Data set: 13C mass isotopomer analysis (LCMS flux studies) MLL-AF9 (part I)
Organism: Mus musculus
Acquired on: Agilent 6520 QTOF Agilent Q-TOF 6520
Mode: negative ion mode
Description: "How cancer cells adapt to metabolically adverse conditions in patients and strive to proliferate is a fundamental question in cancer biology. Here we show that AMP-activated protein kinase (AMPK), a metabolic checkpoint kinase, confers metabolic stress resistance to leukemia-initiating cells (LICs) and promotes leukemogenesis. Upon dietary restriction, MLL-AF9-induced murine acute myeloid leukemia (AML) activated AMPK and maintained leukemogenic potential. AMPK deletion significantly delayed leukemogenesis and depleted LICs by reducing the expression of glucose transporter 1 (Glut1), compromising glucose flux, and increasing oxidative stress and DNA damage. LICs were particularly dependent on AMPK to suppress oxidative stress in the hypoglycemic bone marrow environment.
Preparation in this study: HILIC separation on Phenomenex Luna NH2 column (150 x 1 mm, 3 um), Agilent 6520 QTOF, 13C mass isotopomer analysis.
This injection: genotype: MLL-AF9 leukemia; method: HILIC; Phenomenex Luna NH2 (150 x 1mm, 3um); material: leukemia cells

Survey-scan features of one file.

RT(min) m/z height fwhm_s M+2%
33.64 865.588 2.2e3 96 35
33.64 260.918 1.2e3 52 -
33.66 466.146 1.9e3 28 -
33.68 824.503 2.8e3 98 -
33.71 675.336 1.7e3 93 -
33.79 443.231 2.6e3 34 -
33.84 271.152 1.3e3 11 -
33.88 703.519 1.5e3 81 -
33.89 465.149 4.5e3 24 -
33.89 121.028 1.4e3 11 -
33.94 832.633 1.5e3 7 -
33.96 327.029 3.8e3 11 -
33.96 700.504 1.8e3 24 -
33.96 423.091 1.4e3 60 -
33.96 689.611 1.2e3 18 -
33.98 689.600 1.2e3 8 -
33.99 830.609 1.5e3 9 -
34.04 466.148 1.8e3 19 -
34.08 851.664 1.3e3 191 -
34.11 667.296 1.8e3 97 -
34.11 171.139 1.6e3 8 -
34.13 248.045 1.3e3 26 -
34.16 793.567 2.2e3 51 -
34.18 700.510 2.1e3 22 -
34.21 639.213 1.3e3 16 -
34.23 388.128 1.4e3 28 -
34.24 370.242 1.4e3 40 -
34.24 388.134 1.3e3 21 -
34.28 260.919 1.2e3 33 -
34.33 331.100 1.8e3 78 -
34.38 345.086 2.6e3 9 -
34.38 443.238 2.3e3 8 -
34.38 851.675 1.2e3 8 -
34.41 700.515 2.5e3 12 -
34.41 466.142 1.7e3 8 -
34.48 689.613 1.4e3 26 -
34.48 271.155 1.2e3 19 -
34.49 669.607 1.3e3 41 -
34.51 466.150 1.8e3 12 -
34.51 445.228 1.3e3 23 -
34.56 210.929 1.5e3 7 -
34.56 667.597 1.3e3 28 -
34.63 388.132 1.8e3 24 -
34.64 635.506 1.3e3 9 -
34.68 690.617 1.2e3 7 -
34.74 347.088 1.5e3 29 -
34.78 525.141 1.4e3 19 -
34.78 276.930 1.3e3 64 -
34.81 331.102 1.4e3 13 -
34.86 689.601 1.2e3 8 -
34.88 729.560 1.7e3 68 -
34.89 276.933 1.6e3 12 -
34.91 466.153 1.7e3 5 -
